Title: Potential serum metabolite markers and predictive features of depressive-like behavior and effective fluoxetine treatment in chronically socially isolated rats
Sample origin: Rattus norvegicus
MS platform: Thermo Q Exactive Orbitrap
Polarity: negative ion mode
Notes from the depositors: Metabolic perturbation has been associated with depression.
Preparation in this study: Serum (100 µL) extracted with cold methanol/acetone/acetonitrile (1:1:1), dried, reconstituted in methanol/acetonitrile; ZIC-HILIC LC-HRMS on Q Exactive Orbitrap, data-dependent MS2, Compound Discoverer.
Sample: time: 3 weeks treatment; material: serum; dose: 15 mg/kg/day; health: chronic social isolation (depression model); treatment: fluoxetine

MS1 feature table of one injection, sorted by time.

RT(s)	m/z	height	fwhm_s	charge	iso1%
368	398.1668	9.9e4	23	1	24
368	152.1091	5.4e4	23	-	-
368	390.1578	5.2e4	23	-	-
368	375.1121	4.3e4	13	-	-
368	179.1159	2.4e4	20	-	-
368	140.1092	2.3e4	30	-	-
368	607.2695	2.0e4	13	-	-
368	412.1827	1.8e4	20	-	-
368	416.1234	1.7e4	30	-	-
368	350.0991	1.6e4	20	-	-
368	440.1771	1.6e4	30	-	-
368	201.0232	1.5e4	23	-	-
368	420.1488	1.3e4	17	-	-
368	194.1193	1.3e4	36	-	-
368	282.0820	1.3e4	17	-	-
368	158.0105	1.1e4	13	-	-
368	722.5131	1.0e4	33	-	-
368	84.0208	8.8e3	26	-	-
371	133.0155	4.7e5	23	-	-
371	246.9918	2.4e5	13	-	-
371	299.1571	1.5e5	26	-	-
371	115.0778	6.5e4	20	-	-
371	301.0565	5.9e4	23	-	-
371	362.1530	4.6e4	17	-	-
371	236.0601	4.3e4	26	-	-
371	592.3048	3.4e4	13	-	-
371	377.1177	3.2e4	26	-	-
371	406.1526	3.2e4	23	-	-
371	510.2524	3.0e4	17	-	-
371	99.9267	3.0e4	79	-	-
371	130.0885	2.7e4	20	-	-
371	276.0547	2.5e4	13	-	-
371	260.1249	1.9e4	13	-	-
371	454.0443	1.9e4	20	-	-
371	456.0415	1.7e4	30	-	-
371	204.0881	1.7e4	116	-	-
371	254.1643	1.6e4	17	-	-
371	194.0828	1.4e4	83	-	-
371	129.0400	1.1e4	83	-	-
371	161.0272	9.5e3	20	-	-
371	285.0823	8.2e3	20	-	-
375	203.0376	3.0e5	60	1	7
375	286.0026	3.0e5	13	-	-
375	187.0427	2.6e5	46	1	8
375	268.0495	1.5e5	17	-	-
375	71.0139	1.3e5	26	-	-
375	221.0671	1.2e5	17	-	-
375	243.9680	1.1e5	76	-	-
375	89.0338	8.6e4	36	-	-
375	288.1089	8.5e4	13	-	-
375	186.0463	6.0e4	50	-	-
375	305.0336	4.3e4	13	-	-
375	723.4958	3.2e4	20	1	43
375	294.0653	2.7e4	13	-	-
375	354.1591	1.9e4	13	-	-
375	360.1278	1.9e4	23	-	-
375	426.1620	1.8e4	23	-	-
375	309.0447	1.1e4	23	-	-
375	191.9946	1.0e4	17	-	-
375	158.0187	7.7e3	36	-	-
378	213.0081	1.0e5	13	-	-
378	247.0030	7.4e4	13	-	-
378	525.1459	5.7e4	13	-	-
378	153.0204	4.7e4	20	-	-
378	371.0955	4.7e4	10	-	-
378	173.0827	4.6e4	16	-	-
378	109.0307	3.8e4	23	-	-
378	290.0706	2.7e4	20	-	-
378	695.4663	1.7e4	17	-	-
378	379.1615	1.7e4	13	-	-
378	586.2145	1.6e4	13	-	-
378	297.0615	1.5e4	23	-	-
378	201.0388	1.2e4	50	-	-
378	412.1102	1.2e4	20	-	-
381	89.0222	5.0e5	80	-	-
381	112.9869	4.0e5	20	-	-
381	348.1124	3.5e4	16	-	-
381	286.6220	3.0e4	23	-	-
381	738.5090	2.4e4	23	-	-
381	269.9474	1.9e4	93	-	-
381	396.1336	1.8e4	17	-	-
381	165.0566	9.6e3	33	-	-
381	231.0322	9.5e3	20	-	-
385	346.1076	1.1e5	13	-	-
385	539.1073	5.3e4	13	-	-
385	293.6297	3.6e4	23	-	-
385	248.9218	2.3e4	56	-	-
385	229.0832	2.3e4	16	-	-
385	312.0580	2.1e4	13	-	-
388	379.0129	4.0e5	13	-	-
388	197.8086	1.7e5	20	-	-
388	195.8115	1.3e5	26	-	-
388	313.0927	1.1e5	16	-	-
388	395.0803	8.4e4	13	-	-
388	199.8057	5.9e4	23	-	-
388	807.4327	5.3e4	13	-	-
388	671.4653	3.0e4	30	-	-
388	173.0464	2.6e4	20	-	-
388	189.8588	2.2e4	26	-	-
388	742.5386	1.9e4	17	-	-
391	212.0417	1.9e5	10	-	-
391	480.1143	1.9e5	13	-	-
391	247.0631	1.4e5	10	-	-
391	185.0229	1.4e5	13	-	-
391	74.0249	1.0e5	17	-	-
391	89.0017	8.9e4	13	-	-
391	263.0578	5.5e4	10	-	-
391	299.0983	3.6e4	16	-	-
391	255.0722	3.2e4	10	-	-
391	92.0076	2.4e4	66	-	-
391	89.0489	1.6e4	26	-	-
391	113.9901	1.3e4	63	-	-
394	337.0387	2.9e5	13	1	18
394	89.0476	1.4e5	53	-	-
394	453.0955	1.1e5	13	-	-
394	203.0680	7.3e4	17	-	-
394	117.0319	6.5e4	10	-	-
394	247.0279	6.0e4	20	-	-
394	322.0959	5.5e4	20	-	-
394	295.0126	4.7e4	23	-	-
394	89.0142	4.2e4	56	-	-
394	61.9895	3.6e4	23	-	-
394	308.0807	3.3e4	20	-	-
394	126.0208	2.6e4	16	-	-
394	320.0807	1.5e4	30	-	-
394	115.0161	1.4e4	33	-	-
398	163.0622	4.3e5	16	1	8
398	164.0588	3.5e5	13	-	-
398	269.0877	2.9e5	13	-	-
398	207.9946	2.8e5	13	-	-
398	116.9298	2.6e5	13	-	-
398	512.2680	2.4e5	13	1	29
398	279.6141	2.4e5	16	2	31
398	356.0987	2.1e5	10	-	-
398	173.9983	2.0e5	13	-	-
398	280.6220	2.0e5	13	2	46
398	215.0333	1.9e5	16	-	-
398	228.0102	1.6e5	16	-	-
398	246.0077	1.5e5	10	-	-
398	231.9318	1.5e5	36	-	-
398	278.6062	1.3e5	13	2	41
398	214.9744	1.3e5	20	-	-
398	433.1139	1.3e5	17	-	-
398	265.1476	9.8e4	13	-	-
398	264.0544	9.5e4	13	-	-
398	168.0164	9.1e4	13	-	-
398	110.9771	8.9e4	13	-	-
398	263.0229	8.3e4	20	-	-
398	130.0521	7.9e4	16	-	-
398	380.1750	7.8e4	13	-	-
398	167.0392	7.4e4	13	-	-
398	177.0412	6.6e4	26	-	-
398	428.9590	5.8e4	13	-	-
398	160.0261	5.1e4	13	-	-
398	325.1841	5.0e4	16	-	-
398	217.0299	4.7e4	16	-	-
398	311.1685	4.6e4	16	-	-
398	136.9925	4.5e4	20	-	-
398	218.0673	4.3e4	26	-	-
398	260.0822	4.2e4	13	-	-
398	144.9605	4.1e4	16	-	-
398	309.1738	4.0e4	20	-	-
398	240.9791	3.9e4	30	-	-
398	277.0539	3.9e4	13	-	-
398	175.0178	3.9e4	56	-	-
398	206.9974	3.9e4	16	-	-
398	205.0359	3.7e4	26	-	-
398	63.9925	3.6e4	26	-	-
398	326.9621	3.5e4	16	-	-
398	258.0441	3.2e4	16	-	-
398	94.9816	3.2e4	16	-	-
398	347.0787	3.2e4	13	-	-
398	79.9565	3.1e4	20	-	-
398	180.0344	3.0e4	17	-	-
398	187.9426	3.0e4	20	-	-
398	310.0965	3.0e4	23	-	-
398	216.9814	2.8e4	16	-	-
398	276.0771	2.8e4	23	-	-
398	88.0046	2.7e4	76	-	-
398	297.0546	2.5e4	17	-	-
398	236.0600	2.5e4	10	-	-
398	259.9628	2.2e4	96	-	-
398	94.0054	2.2e4	59	-	-
398	149.0351	2.2e4	20	-	-
398	100.0049	1.9e4	36	-	-
398	117.9300	1.8e4	26	-	-
398	138.9718	1.6e4	20	-	-
398	110.0010	1.5e4	99	-	-
401	89.0278	4.2e5	33	-	-
401	222.0809	3.3e5	13	-	-
401	126.9371	3.0e5	76	-	-
401	790.5400	2.4e5	16	1	51
401	792.5550	2.0e5	13	1	59
401	229.0485	1.8e5	16	-	-
401	376.6431	1.8e5	10	2	57
401	164.0397	1.5e5	13	-	-
401	261.0786	1.4e5	16	-	-
401	168.0345	1.3e5	16	-	-
401	160.8430	1.1e5	23	-	-
401	300.0394	1.0e5	13	-	-
401	162.8401	9.8e4	23	-	-
401	425.1467	9.8e4	13	-	-
401	788.5240	8.3e4	10	1	62
401	277.0734	8.2e4	16	-	-
401	765.5274	8.0e4	20	-	-
401	162.8950	7.7e4	20	-	-
401	816.5554	7.6e4	10	-	-
401	291.1084	7.3e4	16	-	-
401	160.8979	7.3e4	26	-	-
401	157.0124	5.5e4	23	-	-
401	140.0112	5.1e4	26	-	-
401	301.0564	5.1e4	20	-	-
401	336.1121	4.7e4	23	-	-
401	283.1033	4.4e4	23	-	-
401	135.0310	4.2e4	66	-	-
401	324.9653	4.1e4	16	-	-
401	175.0619	4.0e4	26	-	-
401	102.9579	3.9e4	16	-	-
401	361.1504	3.7e4	16	-	-
401	85.0299	3.4e4	26	-	-
401	754.2949	3.3e4	16	-	-
401	370.0998	3.0e4	13	-	-
401	821.5899	2.9e4	16	-	-
401	353.2002	2.8e4	23	-	-
401	119.9482	2.8e4	16	-	-
401	164.8369	2.6e4	23	-	-
401	339.2000	2.5e4	20	-	-
401	62.9853	2.4e4	46	-	-
401	133.9930	2.4e4	16	-	-
401	191.0569	2.1e4	53	-	-
401	221.0127	2.0e4	46	-	-
401	306.1017	2.0e4	13	-	-
401	112.0177	1.9e4	30	-	-
401	201.0231	1.9e4	26	-	-
401	194.9611	1.9e4	43	-	-
401	328.9595	1.7e4	13	-	-
401	203.0569	1.6e4	23	-	-
401	141.8691	1.5e4	26	-	-
401	80.9752	1.3e4	36	-	-
404	216.0992	4.8e5	13	-	-
404	808.5499	1.7e5	13	1	40
404	806.5344	9.0e4	13	1	43
404	173.0939	8.8e4	13	-	-
404	89.0156	8.5e4	33	-	-
404	197.0131	8.3e4	16	-	-
404	247.0827	7.8e4	13	-	-
404	231.0456	6.2e4	16	-	-
404	281.0849	4.1e4	16	-	-
404	187.8616	3.7e4	16	-	-
404	163.9092	3.5e4	20	-	-
404	204.0518	2.1e4	20	-	-
404	129.9769	1.9e4	46	-	-
404	194.0828	1.5e4	56	-	-
408	197.8085	1.4e5	10	-	-
408	193.0723	1.1e5	23	-	-
408	89.0332	6.8e4	23	-	-
408	239.0775	6.4e4	30	-	-
408	780.5189	4.8e4	13	1	47
408	291.0893	4.2e4	13	-	-
411	774.5450	2.6e5	20	-	-
411	778.5762	2.5e5	10	1	51
411	203.0375	1.9e5	20	-	-
411	187.0426	1.8e5	20	-	-
411	776.5596	1.6e5	10	1	37
411	326.0879	9.8e4	13	-	-
411	256.0673	5.8e4	17	-	-
411	784.5497	5.1e4	17	-	-
411	217.0528	2.3e4	43	-	-
411	155.9530	1.4e4	43	-	-
411	164.0476	1.2e4	53	-	-
414	278.1243	5.3e5	17	1	10
414	266.0701	4.8e5	13	-	-
414	341.1200	1.3e5	17	-	-
414	89.0021	1.1e5	17	-	-
414	89.0468	9.9e4	23	-	-
414	158.0832	9.3e4	24	-	-
414	445.0776	8.7e4	13	-	-
414	162.0417	6.5e4	13	-	-
414	197.0672	6.5e4	13	-	-
414	806.6077	4.8e4	13	-	-
414	238.0758	4.7e4	13	-	-
414	142.9831	2.1e4	13	-	-
414	294.1791	1.5e4	40	-	-
414	185.1190	1.5e4	43	-	-
414	145.0882	9.4e3	43	-	-
418	213.9765	4.8e5	17	-	-
418	766.5395	4.1e5	13	1	44
418	179.0027	3.4e5	13	-	-
418	338.0880	1.8e5	13	-	-
418	764.5243	1.5e5	13	-	-
418	883.5341	1.5e5	17	1	68
418	871.5339	8.7e4	17	1	49
418	173.9982	8.0e4	17	-	-
418	762.5084	7.7e4	10	-	-
418	98.3983	6.3e4	17	-	-
418	194.9975	4.9e4	13	-	-
418	394.1534	3.7e4	13	-	-
418	284.1382	2.5e4	13	-	-
418	881.5172	2.5e4	23	-	-
418	234.1349	2.4e4	13	-	-
418	392.1378	2.0e4	10	-	-
418	187.0983	1.3e4	23	-	-
418	149.0253	1.2e4	20	-	-
418	221.1550	8.7e3	30	-	-
421	738.5081	1.5e5	17	1	43
421	254.0725	8.5e4	30	2	22
424	740.5237	1.1e5	10	1	44
424	752.5564	1.1e5	27	1	42
424	724.5287	8.0e4	10	-	-
424	700.5287	5.8e4	10	-	-
424	268.9972	5.7e4	17	-	-
424	509.2886	5.1e4	14	-	-
424	265.0926	4.7e4	17	-	-
424	780.5884	4.3e4	20	-	-
424	165.0201	2.4e4	17	-	-
424	95.2835	2.3e4	13	-	-
424	795.5729	1.2e4	27	-	-
428	861.5503	5.0e5	17	1	45
428	742.5397	3.0e5	10	1	43
428	714.5082	2.8e5	10	-	-
428	276.0544	1.3e5	13	-	-
428	246.1095	1.2e5	10	-	-
428	716.5232	1.1e5	10	1	44
428	483.2727	7.3e4	13	-	-
428	507.2722	6.4e4	10	-	-
428	782.5330	4.8e4	37	1	42
428	754.5035	4.0e4	20	-	-
428	847.5342	3.1e4	20	-	-
428	745.5598	2.8e4	13	-	-
428	728.5604	2.7e4	13	-	-
428	778.5031	2.1e4	13	-	-
428	233.1548	1.3e4	43	-	-
428	157.0515	1.2e4	30	-	-
428	138.0572	9.6e3	23	-	-
431	263.0229	3.4e5	13	-	-
431	873.5134	1.8e5	17	1	53
431	275.0230	1.2e5	10	-	-
431	277.1556	9.8e4	10	-	-
431	118.0523	1.5e4	33	-	-
434	195.0516	1.0e5	13	-	-
434	89.0341	7.4e4	17	-	-
434	138.0320	4.9e4	30	-	-
434	877.5449	4.8e4	13	-	-
434	93.0100	4.4e4	23	-	-
434	185.0229	3.5e4	13	-	-
434	373.0344	2.7e4	13	-	-
434	247.0632	2.0e4	23	-	-
434	188.0461	1.7e4	47	-	-
438	133.0155	4.0e5	77	-	-
438	310.0966	2.9e5	20	1	10
438	94.9816	2.6e5	16	-	-
438	258.0078	2.0e5	13	-	-
438	249.0075	1.8e5	13	-	-
438	89.0021	1.1e5	53	-	-
438	220.9842	1.1e5	13	-	-
438	849.5141	7.2e4	13	-	-
438	324.1122	6.4e4	20	-	-
438	169.0185	5.5e4	13	-	-
438	373.0920	3.1e4	13	-	-
438	190.0552	3.0e4	13	-	-
438	255.0878	2.6e4	20	-	-
438	283.0784	2.5e4	27	-	-
438	798.5291	2.4e4	13	-	-
438	243.0180	2.2e4	17	-	-
438	94.0055	1.4e4	27	-	-
438	202.0729	1.4e4	20	-	-
438	165.9066	1.4e4	16	-	-
438	161.0273	9.8e3	40	-	-
441	264.0546	4.0e5	16	1	11
441	377.0700	2.7e5	13	1	19
441	228.0103	2.4e5	13	-	-
441	338.0882	2.4e5	13	1	15
441	132.8690	2.3e5	63	-	-
441	248.0801	2.1e5	13	2	20
441	239.0234	1.4e5	10	-	-
441	497.1669	1.1e5	13	1	30
441	457.0267	8.8e4	13	-	-
441	242.0521	5.8e4	30	-	-
441	768.5558	5.3e4	10	1	43
441	316.1102	4.3e4	17	-	-
441	889.5079	3.4e4	13	-	-
441	362.0884	2.7e4	37	-	-
444	112.9870	5.3e5	20	-	-
444	197.8086	1.8e5	17	-	-
444	134.8663	1.4e5	37	-	-
444	199.8056	8.3e4	20	-	-
444	215.0334	7.0e4	27	-	-
444	136.8643	7.0e4	37	-	-
444	299.0772	3.3e4	10	-	-
444	241.0724	3.2e4	17	-	-
444	189.8589	2.5e4	13	-	-
444	201.8027	2.1e4	13	-	-
444	163.9093	2.0e4	20	-	-
444	138.8614	1.4e4	13	-	-
444	118.0605	1.3e4	30	-	-
444	82.9464	1.0e4	23	-	-
444	132.0678	9.9e3	23	-	-
448	830.4979	2.3e5	10	1	52
448	522.3198	1.3e5	10	-	-
448	89.0473	1.3e5	47	-	-
